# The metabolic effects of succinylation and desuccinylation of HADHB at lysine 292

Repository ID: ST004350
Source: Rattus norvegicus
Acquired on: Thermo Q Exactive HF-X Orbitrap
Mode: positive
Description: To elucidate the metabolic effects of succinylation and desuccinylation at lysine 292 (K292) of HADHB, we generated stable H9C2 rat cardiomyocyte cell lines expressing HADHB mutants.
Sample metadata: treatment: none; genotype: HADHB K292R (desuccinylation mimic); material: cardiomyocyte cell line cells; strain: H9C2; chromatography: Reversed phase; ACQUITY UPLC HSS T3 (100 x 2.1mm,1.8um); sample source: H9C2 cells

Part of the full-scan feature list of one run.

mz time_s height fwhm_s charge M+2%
431.9412 59 1.9e6 3 - -
378.8246 59 1.8e6 8 - -
167.0928 59 1.8e6 5 - -
297.9668 59 1.4e6 3 - -
436.7830 59 1.2e6 8 - -
204.0871 59 1.2e6 8 - -
144.1018 59 9.2e5 9 - -
131.0107 60 8.1e6 9 - -
170.0422 60 6.3e6 5 - -
404.8478 60 5.2e6 10 - -
502.8273 60 4.4e6 12 - -
144.0657 60 2.1e6 11 - -
323.0109 60 1.9e6 5 - -
249.1558 60 1.9e6 3 - -
384.1510 60 1.7e6 6 - -
518.7999 60 1.6e6 4 - -
462.8040 60 1.2e6 8 - -
438.7816 60 1.2e6 6 - -
256.2640 60 9.9e5 8 - -
380.8221 60 8.8e5 7 - -
256.8989 60 8.3e5 8 - -
80.9514 60 7.7e5 7 - -
124.0758 60 7.5e5 7 - -
240.9256 60 6.2e6 10 - -
342.8477 60 5.6e6 9 - -
278.8814 60 4.8e6 9 - -
113.0003 60 4.4e6 8 - -
100.9887 60 2.6e6 7 - -
322.8620 60 2.5e6 10 - -
622.7807 60 2.0e6 8 - -
336.8389 60 1.6e6 8 - -
440.8238 60 1.6e6 5 - -
358.8206 60 1.5e6 5 - -
420.8227 60 1.4e6 6 - -
205.0862 60 1.2e6 9 - -
219.1744 60 1.1e6 9 - -
742.7387 60 8.8e5 3 - -
300.8624 60 8.7e5 8 - -
226.0971 60 8.4e5 8 - -
95.0609 60 8.3e5 7 - -
582.7657 60 8.0e5 7 - -
320.8655 61 7.0e6 10 - -
98.0606 61 1.2e6 9 - -
151.0752 61 7.3e5 5 - -
167.1065 62 1.2e6 9 - -
115.0869 62 1.1e6 7 - -
498.7839 62 9.8e5 8 - -
116.1074 62 9.5e5 9 - -
306.8716 62 9.0e5 7 - -
133.0649 62 7.3e5 5 - -
136.0219 63 6.8e6 137 - -
108.0811 63 4.7e6 11 - -
102.0918 63 4.5e6 46 - -
117.1023 63 3.8e6 202 - -
199.1690 63 3.6e6 108 - -
519.1374 63 2.4e6 10 1 -
90.0918 63 2.2e6 10 - -
235.1697 63 1.9e6 9 - -
331.0024 63 1.8e6 10 - -
447.1191 63 1.6e6 7 - -
174.1486 63 1.2e6 6 - -
137.0961 63 9.5e5 8 - -
297.0825 63 9.1e5 7 - -
594.1587 63 7.5e5 6 - -
94.0658 63 9.5e6 12 - -
139.1118 63 4.6e6 62 - -
129.1025 63 4.1e6 9 - -
143.1070 63 3.2e6 11 - -
145.1221 63 1.4e6 8 - -
123.1169 63 1.4e6 9 - -
143.0701 63 1.1e6 9 - -
139.0758 63 1.1e6 9 - -
195.1233 63 1.0e6 9 - -
215.1638 63 9.6e5 8 - -
155.1067 64 2.6e6 17 - -
128.0710 64 2.2e6 11 - -
108.0449 64 1.3e6 9 - -
149.0962 64 1.1e6 8 - -
112.0761 64 7.9e5 8 - -
158.0812 64 7.7e5 8 - -
130.0867 65 9.3e6 7 - -
101.0601 65 7.6e6 13 - -
224.1282 65 4.1e6 6 - -
113.0602 65 3.7e6 11 - -
110.0603 65 2.8e6 12 - -
355.0704 65 2.7e6 10 - -
127.1118 65 2.3e6 11 - -
129.1277 65 2.2e6 11 - -
115.0392 65 1.6e6 9 - -
113.0963 65 1.3e6 9 - -
96.0452 65 1.3e6 10 - -
139.0501 65 1.1e6 3 - -
185.1539 65 9.3e5 8 - -
256.0814 65 9.2e5 3 - -
521.1350 65 9.1e5 8 - -
282.0093 65 8.9e5 7 - -
183.0807 66 8.2e6 9 - -
97.0655 66 4.7e6 15 - -
95.0861 66 4.2e6 61 - -
88.0400 66 3.9e6 100 - -
